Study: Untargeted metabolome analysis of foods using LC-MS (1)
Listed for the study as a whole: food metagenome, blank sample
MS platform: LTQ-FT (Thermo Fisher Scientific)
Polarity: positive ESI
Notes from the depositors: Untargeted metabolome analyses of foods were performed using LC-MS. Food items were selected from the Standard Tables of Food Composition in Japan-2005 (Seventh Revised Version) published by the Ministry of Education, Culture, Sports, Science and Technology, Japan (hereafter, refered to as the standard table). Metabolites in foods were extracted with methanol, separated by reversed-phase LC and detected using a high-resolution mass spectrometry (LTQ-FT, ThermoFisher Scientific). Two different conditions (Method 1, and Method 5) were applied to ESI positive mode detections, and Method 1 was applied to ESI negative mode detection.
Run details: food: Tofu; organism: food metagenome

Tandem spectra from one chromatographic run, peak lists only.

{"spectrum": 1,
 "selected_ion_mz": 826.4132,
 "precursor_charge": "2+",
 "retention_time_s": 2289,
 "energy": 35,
 "mz": [1099.590, 985.585, 1100.671, 704.991, 553.330, 650.322, 986.623, 1198.731, 525.354, 705.629, 759.483, 508.258, 809.180, 554.334, 696.466, 667.402, 818.061, 817.288, 651.527, 1380.504, 1082.553, 1199.809],
 "intensity": [1000, 639, 312, 294, 261, 203, 174, 143, 94, 88, 80, 76, 60, 53, 45, 42, 41, 36, 33, 32, 32, 32]}

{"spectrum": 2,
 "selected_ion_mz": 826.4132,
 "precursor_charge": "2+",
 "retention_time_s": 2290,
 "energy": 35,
 "mz": [1099.573, 985.547, 1100.611, 705.205, 986.564, 650.338, 553.368, 1198.706, 554.346, 667.365, 525.332, 508.280, 651.463, 1101.611, 759.377, 817.734, 987.536, 1081.718, 1082.564, 1199.715, 809.581, 509.464],
 "intensity": [1000, 605, 429, 390, 258, 252, 222, 145, 89, 87, 87, 69, 63, 54, 54, 54, 47, 46, 46, 46, 42, 40]}

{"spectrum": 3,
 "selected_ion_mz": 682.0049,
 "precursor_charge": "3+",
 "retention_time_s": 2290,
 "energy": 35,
 "mz": [938.121, 937.521, 873.037, 928.911, 485.563, 815.800, 1969.248, 1952.346, 708.690, 1984.825, 765.374, 873.785, 1937.937, 644.233, 816.785, 1947.953, 901.823, 880.783, 670.422, 1982.473, 1949.729, 880.077],
 "intensity": [1000, 872, 402, 390, 368, 317, 317, 232, 220, 193, 193, 183, 179, 178, 170, 164, 162, 160, 143, 135, 116, 92]}

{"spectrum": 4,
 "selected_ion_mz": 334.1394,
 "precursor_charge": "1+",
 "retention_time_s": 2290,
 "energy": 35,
 "mz": [205.000, 206.089, 188.005, 189.003, 317.211, 318.126],
 "intensity": [1000, 928, 421, 388, 86, 47]}

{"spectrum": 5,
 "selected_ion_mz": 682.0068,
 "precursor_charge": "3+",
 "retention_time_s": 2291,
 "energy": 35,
 "mz": [937.643, 928.819, 873.005, 815.701, 708.610, 485.529, 880.190, 873.609, 663.246, 1993.673, 765.120, 1983.983, 645.189, 901.510, 1737.613, 1849.115, 969.696, 816.666, 1942.258, 644.167, 1074.673, 1988.968],
 "intensity": [1000, 280, 205, 193, 192, 175, 154, 139, 129, 116, 112, 97, 94, 79, 70, 62, 59, 56, 55, 53, 52, 51]}

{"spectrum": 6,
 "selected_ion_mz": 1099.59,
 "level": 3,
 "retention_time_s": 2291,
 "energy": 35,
 "mz": [1082.690, 1081.785, 759.419, 888.545, 1064.453, 811.286, 793.668, 1052.718, 776.554, 599.308],
 "intensity": [1000, 498, 129, 94, 46, 40, 29, 23, 21, 20]}

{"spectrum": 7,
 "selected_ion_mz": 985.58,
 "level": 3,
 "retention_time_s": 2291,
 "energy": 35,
 "mz": [759.399, 967.674, 955.525, 949.824, 968.791, 950.710, 696.609, 679.548, 925.617, 969.699, 760.355, 742.465, 553.069, 794.010, 678.455, 943.710, 956.776, 707.326, 934.766, 933.248, 932.460, 662.335],
 "intensity": [1000, 421, 362, 225, 100, 81, 74, 71, 69, 68, 67, 65, 61, 60, 51, 48, 47, 44, 43, 41, 40, 40]}

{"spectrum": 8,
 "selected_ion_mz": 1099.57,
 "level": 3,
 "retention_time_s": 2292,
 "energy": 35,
 "mz": [1082.704, 1081.585, 759.514, 1064.488, 985.605, 888.549, 1069.621, 724.522, 925.664, 1051.634, 870.445, 793.402, 949.869, 666.301],
 "intensity": [1000, 406, 176, 112, 94, 61, 40, 35, 32, 32, 21, 21, 21, 20]}

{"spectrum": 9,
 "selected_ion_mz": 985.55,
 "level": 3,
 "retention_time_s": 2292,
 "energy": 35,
 "mz": [759.613, 967.541, 968.593, 955.527, 729.412, 907.643, 949.519, 696.308, 758.991, 760.677, 937.636, 697.242, 679.355, 896.564, 908.490, 847.233, 870.574, 923.845, 436.276, 872.573, 915.266, 299.306],
 "intensity": [1000, 373, 239, 227, 82, 81, 81, 76, 70, 68, 65, 64, 55, 45, 43, 42, 42, 41, 39, 37, 37, 35]}

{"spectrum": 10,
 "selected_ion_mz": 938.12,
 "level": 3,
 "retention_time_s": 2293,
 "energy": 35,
 "mz": [880.332, 815.840, 928.766, 915.553, 881.230, 916.239, 643.839, 919.505, 871.469, 806.550, 872.228, 633.963, 929.488, 833.807, 545.969, 713.338, 653.657, 794.267, 538.583, 898.417, 691.680, 912.402],
 "intensity": [1000, 467, 387, 265, 206, 137, 136, 105, 84, 84, 78, 71, 69, 69, 64, 63, 53, 52, 51, 49, 45, 40]}

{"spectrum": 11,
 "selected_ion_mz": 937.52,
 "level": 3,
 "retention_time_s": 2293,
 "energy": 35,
 "mz": [880.148, 815.483, 880.769, 816.093, 871.713, 920.470, 871.099, 765.027, 771.141, 916.169, 731.844, 637.340, 921.244, 907.250, 497.107, 915.539, 929.181, 645.703, 811.659, 794.545, 717.932, 774.056],
 "intensity": [1000, 505, 319, 230, 181, 134, 111, 96, 83, 80, 68, 68, 65, 60, 56, 56, 56, 47, 47, 46, 45, 39]}

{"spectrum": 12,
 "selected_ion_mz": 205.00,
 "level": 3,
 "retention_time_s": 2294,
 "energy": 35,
 "mz": [188.024],
 "intensity": [1000]}

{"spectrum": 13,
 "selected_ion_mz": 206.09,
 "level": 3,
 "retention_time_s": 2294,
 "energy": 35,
 "mz": [188.978],
 "intensity": [1000]}

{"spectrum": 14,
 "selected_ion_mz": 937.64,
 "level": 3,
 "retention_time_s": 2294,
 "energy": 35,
 "mz": [880.121, 928.730, 815.469, 665.429, 865.160, 907.648, 911.571, 750.312, 871.806, 683.813, 898.560, 816.113, 785.932, 807.222, 777.564, 419.511, 853.403, 700.072, 480.006, 651.977, 802.172, 882.341],
 "intensity": [1000, 183, 153, 128, 107, 90, 85, 83, 72, 69, 60, 54, 52, 48, 39, 30, 28, 26, 26, 25, 25, 23]}

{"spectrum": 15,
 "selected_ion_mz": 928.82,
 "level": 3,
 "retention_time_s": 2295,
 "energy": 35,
 "mz": [871.329, 849.553, 906.554, 648.530, 683.932, 865.106, 897.901, 840.684, 806.610, 765.590, 908.435, 880.276, 413.296, 591.981, 620.063, 627.394, 570.346],
 "intensity": [1000, 258, 104, 104, 102, 89, 80, 73, 67, 64, 50, 45, 44, 41, 36, 23, 20]}

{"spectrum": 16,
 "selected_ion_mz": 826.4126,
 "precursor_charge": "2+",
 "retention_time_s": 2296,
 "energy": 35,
 "mz": [1099.567, 985.544, 1100.741, 704.921, 553.367, 650.391, 986.627, 705.540, 1198.544, 525.293, 759.347, 808.848, 667.381, 651.394, 1199.839, 508.275, 544.414, 1082.632, 1083.651, 554.445, 724.837, 480.393],
 "intensity": [1000, 688, 328, 296, 243, 214, 198, 154, 137, 97, 90, 87, 78, 69, 67, 64, 53, 51, 46, 43, 43, 42]}

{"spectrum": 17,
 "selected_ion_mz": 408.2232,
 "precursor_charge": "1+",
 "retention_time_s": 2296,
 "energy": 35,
 "mz": [228.974, 390.817, 389.934, 211.110, 367.009, 193.208, 397.083, 327.866, 290.222, 185.038, 345.385],
 "intensity": [1000, 234, 176, 163, 46, 29, 27, 26, 25, 21, 21]}

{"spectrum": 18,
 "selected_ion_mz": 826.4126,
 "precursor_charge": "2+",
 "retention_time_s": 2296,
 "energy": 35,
 "mz": [1099.551, 985.511, 1100.583, 705.231, 553.256, 986.596, 650.226, 1198.669, 1101.594, 759.558, 987.535, 525.350, 651.319, 809.475, 893.258, 760.502, 526.382, 554.347, 639.485, 416.339, 946.760, 544.332],
 "intensity": [1000, 783, 654, 551, 429, 371, 222, 116, 115, 100, 97, 87, 86, 83, 75, 72, 60, 59, 57, 51, 50, 50]}

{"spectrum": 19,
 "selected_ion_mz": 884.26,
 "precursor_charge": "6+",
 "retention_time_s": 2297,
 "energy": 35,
 "mz": [1014.071, 914.032, 1031.572, 1142.453, 1081.633, 1086.148, 1053.915, 1010.612, 1141.787, 1033.338, 1028.097, 1085.515, 735.405, 1996.443, 1024.518, 1113.494, 1978.021, 910.405, 1901.486, 1025.375, 1030.251, 1077.378],
 "intensity": [1000, 705, 628, 530, 470, 306, 296, 279, 272, 249, 245, 239, 152, 150, 144, 130, 120, 114, 112, 111, 87, 87]}

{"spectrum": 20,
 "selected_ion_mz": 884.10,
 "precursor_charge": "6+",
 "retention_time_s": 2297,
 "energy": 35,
 "mz": [1014.055, 1031.457, 1142.367, 1085.723, 1053.678, 913.876, 1033.483, 1010.724, 1027.867, 735.431, 1133.330, 1020.912, 1081.101, 1981.520, 1086.506, 1081.820, 1024.640, 1975.529, 1029.823, 1113.406, 1032.666, 1137.627],
 "intensity": [1000, 813, 743, 588, 520, 505, 382, 379, 236, 221, 211, 208, 200, 196, 190, 157, 153, 146, 137, 137, 116, 111]}

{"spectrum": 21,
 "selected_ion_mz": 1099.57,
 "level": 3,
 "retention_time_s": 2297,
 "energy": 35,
 "mz": [1082.660, 759.320, 1081.504, 888.419, 1011.886, 506.965, 973.285, 526.609, 568.248, 949.508, 811.420, 434.339, 1064.339],
 "intensity": [1000, 191, 171, 165, 83, 67, 59, 54, 47, 42, 38, 37, 31]}

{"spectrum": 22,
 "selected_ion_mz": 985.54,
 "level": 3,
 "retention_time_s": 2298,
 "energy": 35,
 "mz": [759.486, 967.626, 968.478, 949.581, 955.538, 741.455, 828.910, 937.726, 943.707, 950.776, 724.718, 425.255, 661.431, 811.714, 939.669, 499.466, 713.464, 907.925, 666.319, 847.390, 654.579, 714.675],
 "intensity": [1000, 605, 384, 241, 209, 139, 138, 91, 86, 79, 77, 76, 75, 74, 65, 55, 54, 52, 48, 47, 45, 40]}

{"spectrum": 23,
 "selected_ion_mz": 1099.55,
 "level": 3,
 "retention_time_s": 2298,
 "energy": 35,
 "mz": [1082.661, 1081.640, 759.504, 888.488, 1069.648, 870.327, 811.317, 1051.620, 1057.548, 1064.010],
 "intensity": [1000, 274, 129, 74, 71, 55, 36, 32, 31, 24]}

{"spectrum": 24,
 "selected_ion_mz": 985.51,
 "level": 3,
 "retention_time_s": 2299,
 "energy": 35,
 "mz": [759.574, 967.571, 968.624, 678.155, 526.868, 696.302, 729.267, 944.824, 888.419, 940.670, 652.101, 544.663, 792.942, 943.658, 856.530, 955.737, 811.664, 870.849, 760.591, 482.708, 481.242, 937.357],
 "intensity": [1000, 587, 310, 132, 101, 90, 76, 63, 56, 56, 56, 55, 54, 52, 49, 45, 45, 42, 41, 36, 36, 32]}

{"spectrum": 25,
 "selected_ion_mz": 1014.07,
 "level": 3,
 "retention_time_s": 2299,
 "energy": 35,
 "mz": [984.372, 959.712, 969.176, 549.782, 347.639, 942.537, 727.631, 668.653, 726.783, 914.379, 831.682, 826.587, 392.762, 355.387, 305.116, 995.375, 941.660, 402.196, 911.290],
 "intensity": [1000, 990, 391, 249, 188, 183, 173, 165, 161, 158, 152, 150, 90, 89, 85, 78, 70, 44, 40]}

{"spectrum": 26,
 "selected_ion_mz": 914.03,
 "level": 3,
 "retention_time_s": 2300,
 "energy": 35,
 "mz": [335.242, 878.818, 288.636, 468.216, 806.588, 565.667, 895.721, 718.658, 808.441, 640.217, 452.315, 725.230, 454.376, 583.021, 686.363],
 "intensity": [1000, 968, 631, 520, 481, 437, 398, 314, 227, 208, 189, 172, 152, 134, 96]}

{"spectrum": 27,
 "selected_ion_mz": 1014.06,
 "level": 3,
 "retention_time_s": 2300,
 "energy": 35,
 "mz": [923.388, 426.267, 515.610, 747.014],
 "intensity": [1000, 721, 276, 216]}

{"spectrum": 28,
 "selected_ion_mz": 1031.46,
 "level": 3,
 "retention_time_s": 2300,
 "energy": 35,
 "mz": [978.904, 971.093, 982.772, 398.793, 555.460, 591.288, 658.873, 588.613, 383.388, 454.147, 989.130],
 "intensity": [1000, 466, 430, 273, 261, 207, 200, 152, 139, 127, 108]}

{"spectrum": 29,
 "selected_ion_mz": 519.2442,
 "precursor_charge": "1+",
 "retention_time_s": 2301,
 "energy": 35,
 "mz": [500.996, 307.319, 507.852, 386.942, 426.204, 462.239, 483.212, 369.091, 499.315, 510.361, 501.706, 496.665, 486.198, 417.103, 442.928, 448.406, 384.262, 466.724, 455.467, 488.869, 511.283, 408.363],
 "intensity": [1000, 425, 389, 342, 327, 315, 307, 244, 235, 233, 229, 194, 192, 183, 182, 158, 141, 140, 131, 113, 111, 107]}

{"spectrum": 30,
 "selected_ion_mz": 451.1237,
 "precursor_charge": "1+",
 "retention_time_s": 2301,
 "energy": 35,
 "mz": [289.068, 331.164, 433.432, 405.057, 270.884, 415.033, 387.054, 412.246, 313.308, 397.253, 442.779, 435.967, 444.829, 247.073, 281.343, 370.435, 424.297, 245.005, 256.801, 243.095, 435.122, 369.196],
 "intensity": [1000, 443, 443, 246, 235, 158, 156, 138, 136, 129, 127, 94, 88, 88, 65, 45, 41, 40, 40, 38, 37, 36]}

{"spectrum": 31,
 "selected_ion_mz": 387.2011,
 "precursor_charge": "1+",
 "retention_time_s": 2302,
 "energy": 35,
 "mz": [207.029, 368.984, 224.998, 350.849, 188.945, 160.938, 365.911, 368.252, 370.451, 246.245, 164.900, 149.022, 378.341, 179.160, 197.130, 239.000, 310.351, 268.107, 244.057, 345.156, 171.061, 205.131],
 "intensity": [1000, 547, 490, 172, 172, 137, 122, 116, 88, 62, 48, 42, 42, 35, 31, 30, 28, 28, 28, 26, 25, 25]}

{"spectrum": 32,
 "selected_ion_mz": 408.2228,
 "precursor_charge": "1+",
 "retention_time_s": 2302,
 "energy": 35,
 "mz": [229.037, 211.146, 390.196, 390.964, 366.928, 373.292, 398.309, 193.778],
 "intensity": [1000, 207, 139, 83, 68, 38, 34, 22]}

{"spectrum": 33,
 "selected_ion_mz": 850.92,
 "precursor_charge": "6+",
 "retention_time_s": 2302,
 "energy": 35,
 "mz": [1991.343, 1062.301, 1094.259, 1089.997, 1962.963, 1995.066, 1978.922, 1094.906, 1033.517, 1117.842, 1001.368, 1122.019, 1994.230, 940.906, 901.240, 953.230, 1126.323, 1985.201, 950.423, 991.320, 1057.890, 1002.047],
 "intensity": [1000, 932, 873, 713, 602, 430, 289, 271, 214, 199, 180, 172, 144, 128, 121, 116, 113, 107, 91, 90, 87, 81]}

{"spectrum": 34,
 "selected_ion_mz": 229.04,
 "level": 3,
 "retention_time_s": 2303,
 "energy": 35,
 "mz": [211.152],
 "intensity": [1000]}

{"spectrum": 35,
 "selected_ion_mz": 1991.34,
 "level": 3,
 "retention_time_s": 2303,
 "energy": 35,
 "mz": [1981.361, 1829.477, 1959.453, 1984.112, 1912.618, 1887.483, 1947.335, 1938.077, 1960.334, 1962.397, 1945.449, 1969.028, 1909.617, 1965.747, 1923.750, 1955.934, 1977.470, 1952.011, 1951.057, 1780.657, 1978.914, 1939.337],
 "intensity": [1000, 360, 269, 229, 168, 151, 120, 96, 95, 92, 72, 61, 42, 40, 38, 33, 32, 31, 28, 28, 26, 23]}

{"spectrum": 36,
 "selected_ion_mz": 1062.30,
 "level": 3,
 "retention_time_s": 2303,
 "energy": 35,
 "mz": [687.549, 1019.328, 634.175, 922.378, 602.915, 386.333, 811.945, 988.206, 887.000, 1007.527, 977.370, 985.063, 987.208, 826.375, 689.667, 565.656, 454.371, 472.471, 990.402, 775.300],
 "intensity": [1000, 528, 487, 478, 458, 443, 428, 271, 241, 209, 188, 184, 179, 171, 151, 143, 126, 123, 76, 68]}

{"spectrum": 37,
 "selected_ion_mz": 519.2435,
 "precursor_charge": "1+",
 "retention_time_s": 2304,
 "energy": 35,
 "mz": [386.985, 474.086, 509.945, 501.421, 207.061, 462.509, 271.294, 486.370, 224.956, 430.296, 288.132, 353.347, 402.315, 463.261, 414.191, 435.511, 242.106, 401.109, 315.156, 483.159, 493.740, 385.953],
 "intensity": [1000, 722, 677, 538, 535, 491, 454, 395, 374, 334, 261, 254, 215, 213, 202, 197, 196, 180, 156, 153, 144, 142]}

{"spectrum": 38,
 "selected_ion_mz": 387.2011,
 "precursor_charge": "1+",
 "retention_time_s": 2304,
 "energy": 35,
 "mz": [207.144, 369.122, 225.082, 368.082, 149.149, 350.972, 189.159, 363.116, 163.184, 378.747, 215.249, 223.807, 317.220, 333.269, 363.851, 271.297, 135.068, 341.095, 327.400],
 "intensity": [1000, 736, 422, 161, 114, 105, 102, 84, 64, 38, 32, 31, 28, 27, 22, 22, 22, 21, 21]}

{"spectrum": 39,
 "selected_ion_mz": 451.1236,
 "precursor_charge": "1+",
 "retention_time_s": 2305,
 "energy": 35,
 "mz": [289.042, 331.203, 433.234, 415.135, 271.049, 390.190, 294.928, 246.828, 269.876, 228.808, 365.993, 404.808, 355.174, 435.449, 367.151, 387.081, 313.150, 398.140, 319.871, 280.278, 249.101, 381.240],
 "intensity": [1000, 701, 594, 309, 265, 173, 139, 128, 114, 101, 95, 95, 89, 80, 77, 74, 74, 68, 66, 62, 62, 60]}

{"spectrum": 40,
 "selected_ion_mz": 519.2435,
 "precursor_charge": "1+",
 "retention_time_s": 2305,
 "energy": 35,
 "mz": [495.879, 502.338, 513.657, 489.474, 287.225, 504.132, 492.056, 388.105, 272.008, 354.229, 479.392, 213.044, 442.231, 455.893, 209.036, 346.406, 474.456, 402.397, 355.256, 461.319, 488.369, 190.967],
 "intensity": [1000, 940, 732, 717, 673, 630, 552, 442, 431, 410, 395, 338, 302, 279, 268, 264, 253, 243, 229, 229, 203, 183]}

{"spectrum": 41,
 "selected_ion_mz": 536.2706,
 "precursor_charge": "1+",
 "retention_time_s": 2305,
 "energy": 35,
 "mz": [411.013, 393.032, 356.261, 230.822, 404.137, 501.171, 374.892, 518.383, 517.339, 392.225, 389.367, 523.337, 423.803, 438.061, 492.089, 368.221, 386.803, 456.347, 454.200, 481.456, 410.265, 309.304],
 "intensity": [1000, 746, 469, 269, 229, 223, 208, 205, 204, 197, 197, 195, 182, 179, 147, 142, 139, 134, 134, 130, 112, 110]}

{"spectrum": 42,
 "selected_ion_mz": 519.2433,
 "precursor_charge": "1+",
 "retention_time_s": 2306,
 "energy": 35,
 "mz": [387.016, 207.097, 500.889, 483.297, 489.328, 501.564, 510.184, 506.876, 486.764, 357.221, 510.916, 462.736, 287.715, 368.895, 490.537, 402.353, 497.395, 408.974, 509.551, 418.346, 499.204, 388.278],
 "intensity": [1000, 446, 438, 325, 319, 313, 296, 268, 252, 233, 212, 208, 207, 185, 170, 131, 129, 128, 97, 97, 94, 84]}

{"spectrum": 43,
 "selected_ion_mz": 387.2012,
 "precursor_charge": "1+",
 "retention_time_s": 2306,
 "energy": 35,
 "mz": [207.065, 368.984, 224.877, 367.876, 351.063, 189.209, 161.071, 165.023, 149.122, 162.883],
 "intensity": [1000, 497, 323, 126, 100, 57, 36, 27, 20, 20]}

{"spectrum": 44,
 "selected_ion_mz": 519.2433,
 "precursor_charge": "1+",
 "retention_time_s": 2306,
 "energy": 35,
 "mz": [502.318, 501.609, 475.682, 511.572, 438.812, 423.221, 504.314, 455.040, 415.487, 440.525, 503.488, 405.293, 478.868, 387.280, 492.067, 477.515, 466.378, 313.315, 452.531, 460.536, 451.900, 442.980],
 "intensity": [1000, 922, 866, 793, 674, 659, 511, 470, 365, 331, 318, 251, 234, 228, 224, 207, 202, 198, 165, 145, 141, 141]}

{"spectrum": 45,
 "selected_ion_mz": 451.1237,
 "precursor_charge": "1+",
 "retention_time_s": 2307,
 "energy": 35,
 "mz": [289.072, 415.258, 432.786, 331.003, 247.055, 435.489, 337.161, 414.325, 442.154, 356.288, 313.007, 433.527, 295.107, 371.072, 321.086, 387.324, 243.219, 401.470, 271.115, 224.002, 441.206, 362.081],
 "intensity": [1000, 436, 407, 379, 181, 111, 108, 103, 99, 95, 94, 86, 75, 63, 62, 62, 61, 54, 53, 49, 44, 44]}

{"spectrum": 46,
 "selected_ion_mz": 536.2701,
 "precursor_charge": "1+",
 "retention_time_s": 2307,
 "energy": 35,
 "mz": [410.151, 321.206, 393.108, 423.988],
 "intensity": [1000, 813, 683, 317]}

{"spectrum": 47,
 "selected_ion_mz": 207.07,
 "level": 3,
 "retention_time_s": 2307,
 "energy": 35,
 "mz": [189.099, 149.170, 161.125, 165.136, 137.197, 118.916, 179.026, 171.145, 146.980, 68.698, 106.976, 163.221],
 "intensity": [1000, 268, 266, 164, 103, 86, 84, 82, 82, 66, 58, 53]}

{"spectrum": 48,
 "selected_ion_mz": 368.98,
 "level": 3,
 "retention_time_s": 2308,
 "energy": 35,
 "mz": [225.313, 244.919, 351.060],
 "intensity": [1000, 666, 280]}

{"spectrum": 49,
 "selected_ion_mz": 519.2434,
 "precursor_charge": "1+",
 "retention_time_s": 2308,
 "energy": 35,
 "mz": [442.882, 492.136, 500.028, 452.704, 510.847, 472.930, 483.960, 475.923, 459.915, 370.033, 463.534, 488.370, 323.248, 414.993, 472.229, 502.429, 510.245, 388.075, 357.672, 503.588, 391.259, 489.401],
 "intensity": [1000, 687, 395, 377, 311, 269, 267, 250, 235, 234, 230, 210, 189, 183, 142, 137, 129, 126, 106, 100, 96, 94]}

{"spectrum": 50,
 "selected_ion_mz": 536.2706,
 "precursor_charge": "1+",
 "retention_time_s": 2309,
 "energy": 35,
 "mz": [518.585, 530.161, 392.963, 519.278, 500.786, 498.369, 389.225, 383.046, 517.579, 411.089, 355.071, 356.366, 410.475, 491.280, 374.191, 188.093, 484.314, 217.112, 287.085, 499.040, 387.232, 526.879],
 "intensity": [1000, 839, 629, 230, 193, 184, 175, 175, 167, 149, 146, 130, 130, 128, 128, 128, 117, 115, 107, 106, 100, 91]}

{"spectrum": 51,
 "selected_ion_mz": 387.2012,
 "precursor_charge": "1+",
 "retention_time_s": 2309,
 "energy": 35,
 "mz": [370.292, 208.192, 367.651, 352.242, 225.908, 190.073, 369.313, 371.221, 207.049, 346.992, 162.102, 334.110, 218.964, 213.120, 329.346, 347.960, 161.200, 353.297, 170.936, 313.700, 128.974, 120.021],
 "intensity": [1000, 529, 390, 365, 257, 151, 149, 148, 133, 131, 116, 87, 84, 62, 49, 46, 42, 37, 32, 32, 29, 28]}

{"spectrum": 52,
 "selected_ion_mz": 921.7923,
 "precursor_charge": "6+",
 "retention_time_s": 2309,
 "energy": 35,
 "mz": [1949.894, 1989.419, 1950.770, 1938.459, 1059.718, 959.505, 885.121, 1924.130, 863.718, 1988.085, 1076.819, 1058.953, 1930.561, 1937.815, 1199.471, 1932.683, 1056.147, 1198.654, 1073.372, 1978.763, 1138.861, 1110.806],
 "intensity": [1000, 789, 526, 509, 443, 392, 360, 352, 296, 250, 247, 237, 235, 221, 217, 191, 190, 186, 178, 157, 152, 146]}

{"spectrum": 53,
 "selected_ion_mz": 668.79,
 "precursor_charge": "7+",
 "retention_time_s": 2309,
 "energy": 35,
 "mz": [642.605, 749.577, 1933.659, 1981.674, 1972.476, 1847.887, 1965.441, 1986.912, 1915.831, 1995.683, 1985.293, 1974.768, 1891.448, 643.496, 1858.943, 1988.332, 1869.055, 1989.299, 1993.972, 1935.104, 1955.562, 1897.016],
 "intensity": [1000, 939, 254, 149, 129, 127, 113, 107, 86, 77, 71, 70, 67, 53, 45, 39, 37, 37, 30, 26, 23, 22]}

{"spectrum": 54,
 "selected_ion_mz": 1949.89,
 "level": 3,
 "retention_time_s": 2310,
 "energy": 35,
 "mz": [1821.543, 1870.270, 1919.221, 1948.168, 1916.460, 1920.365, 1935.397, 1936.237, 1907.671, 1934.727, 1945.827, 1772.226, 1918.314, 1930.223, 1937.828, 1863.437, 1791.630, 1917.289, 1923.818, 1851.965, 1902.611, 1853.493],
 "intensity": [1000, 493, 339, 321, 259, 251, 215, 164, 152, 138, 135, 91, 87, 78, 72, 59, 54, 49, 47, 45, 45, 42]}

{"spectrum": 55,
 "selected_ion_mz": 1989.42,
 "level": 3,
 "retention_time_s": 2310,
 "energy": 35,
 "mz": [1979.025, 1924.494, 1928.333, 1904.390, 1953.693, 1986.833, 1952.745, 1898.264, 1899.301, 1913.259, 1975.561, 1967.838, 1956.142, 1951.781, 1978.396, 1789.007, 1942.241, 1981.004, 1983.927, 1965.673, 1805.632, 1974.112],
 "intensity": [1000, 890, 310, 245, 210, 209, 189, 178, 168, 167, 155, 140, 134, 123, 121, 120, 112, 82, 73, 54, 39, 33]}

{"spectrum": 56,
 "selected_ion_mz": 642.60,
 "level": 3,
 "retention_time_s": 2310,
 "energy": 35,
 "mz": [521.002, 589.194, 521.902, 590.513, 565.340, 611.864, 502.681, 534.866, 633.530, 571.377, 227.052, 544.893, 627.568, 417.721, 570.422, 464.257, 607.524, 541.369, 472.347, 593.517, 624.432, 608.193],
 "intensity": [1000, 474, 459, 409, 360, 293, 232, 203, 187, 184, 184, 182, 182, 164, 144, 128, 121, 120, 109, 102, 102, 102]}

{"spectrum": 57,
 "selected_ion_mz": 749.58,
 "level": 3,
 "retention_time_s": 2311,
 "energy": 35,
 "mz": [521.095, 700.439, 732.533, 730.401, 522.036, 733.596, 711.853, 683.023, 737.998, 718.459, 656.384, 455.081, 684.453, 726.513, 740.345, 682.041, 586.519, 720.018, 571.326, 591.601, 708.952, 527.226],
 "intensity": [1000, 461, 443, 305, 259, 236, 222, 221, 205, 181, 180, 172, 171, 163, 152, 148, 146, 141, 138, 137, 136, 135]}

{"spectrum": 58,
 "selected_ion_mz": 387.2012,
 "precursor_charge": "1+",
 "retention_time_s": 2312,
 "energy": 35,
 "mz": [370.056, 208.052, 352.123, 226.246, 351.388, 347.112, 206.975, 149.966, 173.968, 161.003, 373.377, 212.875, 190.186, 341.212, 241.029, 371.017, 333.293],
 "intensity": [1000, 447, 325, 205, 142, 133, 125, 42, 35, 32, 29, 29, 26, 26, 25, 24, 22]}

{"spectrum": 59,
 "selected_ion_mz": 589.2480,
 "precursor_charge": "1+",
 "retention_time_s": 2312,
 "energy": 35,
 "mz": [543.062, 318.993, 410.946, 301.113, 439.096, 393.206, 456.944, 570.781, 513.114, 453.152, 555.306, 578.074, 459.327, 545.506, 558.692, 553.030, 452.393, 556.868, 429.258, 289.344, 544.337, 524.941],
 "intensity": [1000, 853, 292, 247, 217, 198, 187, 182, 164, 143, 118, 114, 93, 71, 70, 65, 58, 57, 50, 50, 47, 46]}

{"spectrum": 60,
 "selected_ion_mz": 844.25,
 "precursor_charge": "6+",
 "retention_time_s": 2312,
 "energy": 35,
 "mz": [990.246, 972.798, 979.552, 1968.350, 992.196, 986.753, 983.376, 1923.182, 969.304, 1992.029, 1999.198, 1977.946, 1932.416, 1996.111, 982.623, 955.365, 1983.129, 966.128, 807.932, 1879.898, 973.596, 1962.581],
 "intensity": [1000, 885, 237, 231, 182, 160, 135, 124, 121, 117, 109, 77, 73, 70, 69, 66, 58, 50, 47, 46, 44, 42]}

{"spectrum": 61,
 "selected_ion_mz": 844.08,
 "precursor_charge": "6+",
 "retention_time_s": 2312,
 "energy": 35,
 "mz": [972.810, 990.130, 982.979, 1995.832, 969.110, 992.134, 979.529, 1968.660, 986.694, 1990.800, 974.696, 807.801, 991.295, 975.678, 973.583, 969.986, 959.057, 980.354, 955.158, 967.677, 1139.936, 965.681],
 "intensity": [1000, 923, 223, 216, 194, 183, 173, 129, 114, 108, 60, 54, 42, 38, 37, 37, 36, 34, 32, 31, 31, 30]}

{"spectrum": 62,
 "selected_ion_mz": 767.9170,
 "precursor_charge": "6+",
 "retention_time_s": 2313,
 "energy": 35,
 "mz": [737.669, 1965.145, 1921.925, 885.052, 1977.004, 1946.189, 1959.448, 1979.700, 734.911, 1978.864, 1974.494, 1917.861, 863.708, 813.956, 1984.182, 1999.938, 1994.451, 1902.831, 1950.377, 839.741, 738.640, 1930.422],
 "intensity": [1000, 454, 299, 270, 176, 145, 123, 116, 94, 85, 81, 72, 63, 60, 60, 53, 48, 48, 45, 43, 42, 40]}

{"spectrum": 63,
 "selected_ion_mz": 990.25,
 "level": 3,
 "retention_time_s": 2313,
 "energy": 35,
 "mz": [977.642, 956.381, 968.037, 969.830, 952.167, 906.430, 961.099, 928.032, 945.309, 533.075, 949.653, 939.694, 880.754, 957.489, 964.110, 489.310, 976.534, 589.457, 761.133, 978.838, 683.552, 330.613],
 "intensity": [1000, 758, 675, 552, 359, 273, 224, 216, 200, 196, 182, 181, 174, 163, 144, 143, 133, 128, 125, 119, 119, 112]}
